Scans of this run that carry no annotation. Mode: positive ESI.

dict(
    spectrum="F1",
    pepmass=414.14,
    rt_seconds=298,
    mass=[397.0215,396.1318,395.2053,386.2737,379.1177,378.0746,370.1460,369.2040,368.0071,361.1414,360.1703,354.1412,352.1992,350.1805,324.3816],
    I=[237,1000,123,36,120,172,149,35,156,42,64,46,32,50,32]
)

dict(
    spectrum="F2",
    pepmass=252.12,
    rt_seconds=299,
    mass=[235.0808,234.0530,233.1241,224.1605,206.0030,192.0380,164.0754],
    I=[47,1000,104,47,80,72,88]
)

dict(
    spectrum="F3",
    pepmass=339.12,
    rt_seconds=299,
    mass=[322.0788,321.1043,320.1830,309.1436,303.0430,296.0370,295.0884,294.0717,293.0849,292.0713,279.0670,278.1457,277.1258,276.1003,275.1350,259.2467,236.1075],
    I=[208,1000,221,37,116,35,136,91,133,37,57,32,137,56,33,35,33]
)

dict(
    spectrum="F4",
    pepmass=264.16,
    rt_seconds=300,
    mass=[264.1560,247.0622,246.0936,236.1432,232.1393,228.0876,221.0638,220.0776,219.1060,218.1077,215.1391,204.2423,202.1270,190.1063],
    I=[263,84,1000,36,43,39,33,75,34,144,246,77,30,49]
)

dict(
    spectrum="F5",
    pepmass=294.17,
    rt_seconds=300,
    mass=[294.1728,277.1029,276.1413,275.1581,266.1474,258.1598,250.1271,249.1355,248.2171,234.2116,232.2013,230.2377,220.1209,216.0637,205.1817,202.0882,196.1723],
    I=[244,197,1000,31,56,63,100,75,148,93,76,73,49,37,63,31,33]
)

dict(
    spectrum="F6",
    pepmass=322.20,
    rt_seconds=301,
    mass=[305.0021,304.1307,294.2093,287.0433,286.1852,278.2090,277.0312,276.1660,264.2367,262.2044,261.1831,260.1643,248.2899,247.1013,230.1293,207.9540,192.1256,190.0440,136.0886,123.0419,121.9258],
    I=[400,1000,140,36,82,131,52,204,31,51,37,75,30,45,31,257,593,49,43,99,92]
)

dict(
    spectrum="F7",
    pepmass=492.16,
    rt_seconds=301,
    mass=[482.7245,475.0432,474.1590,473.1925,460.1820,457.0159,455.9909,448.1042,447.0249,446.0881,429.1863,412.2577,386.2055],
    I=[44,344,1000,103,31,183,70,135,46,72,32,36,35]
)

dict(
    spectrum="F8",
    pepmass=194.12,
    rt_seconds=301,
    mass=[176.0032,147.9787],
    I=[279,1000]
)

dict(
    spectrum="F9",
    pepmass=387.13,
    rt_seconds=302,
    mass=[370.0858,369.1582,359.3441,352.0583,351.0469,343.1991,342.2020,341.1598,325.1941,323.1340,313.2723,312.2264,307.1392],
    I=[271,1000,45,64,161,137,87,244,101,48,49,34,38]
)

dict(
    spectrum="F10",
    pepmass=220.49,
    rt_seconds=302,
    mass=[204.9943,204.2275,203.0424,202.0060,193.1308,192.0985,191.1430,180.1544,179.0829,178.0931,177.1187,175.9628,175.1538,174.1475,164.9677,164.0630,161.0923,151.0967,145.9664,137.8922,133.9389,120.0108],
    I=[86,77,1000,949,104,145,44,48,70,188,146,144,117,207,65,76,63,39,56,38,42,39]
)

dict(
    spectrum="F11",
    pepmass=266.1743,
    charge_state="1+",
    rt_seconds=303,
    mass=[249.0726,248.0427,237.9880,230.0820,222.1625,220.1001,208.1240,206.0293,204.0814,198.0059,184.1481,181.0881,180.1215,178.0623,166.1657],
    I=[178,1000,78,61,210,165,64,129,53,42,35,34,67,37,36]
)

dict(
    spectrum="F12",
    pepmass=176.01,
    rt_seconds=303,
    mass=[166.9870,159.0422,158.0649,148.1126,147.0759,145.0695,134.0604,132.9288,132.1362,130.9930,129.9683,119.0486,118.1604,115.0117,108.0448,100.0804,82.1087],
    I=[62,170,1000,342,38,35,127,36,56,75,364,33,39,45,46,39,44]
)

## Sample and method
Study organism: Coral reef sea water
Instrument: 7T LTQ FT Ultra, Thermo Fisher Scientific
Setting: near-shore hard bottom reef
Material: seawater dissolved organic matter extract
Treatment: off reef seawater
Method: reverse phase LC, positive ESI, FT-ICR
Study: MetaboLights MTBLS281 - GNPS Sponge exhalent seawater contains a unique chemical profile of dissolved organic matter
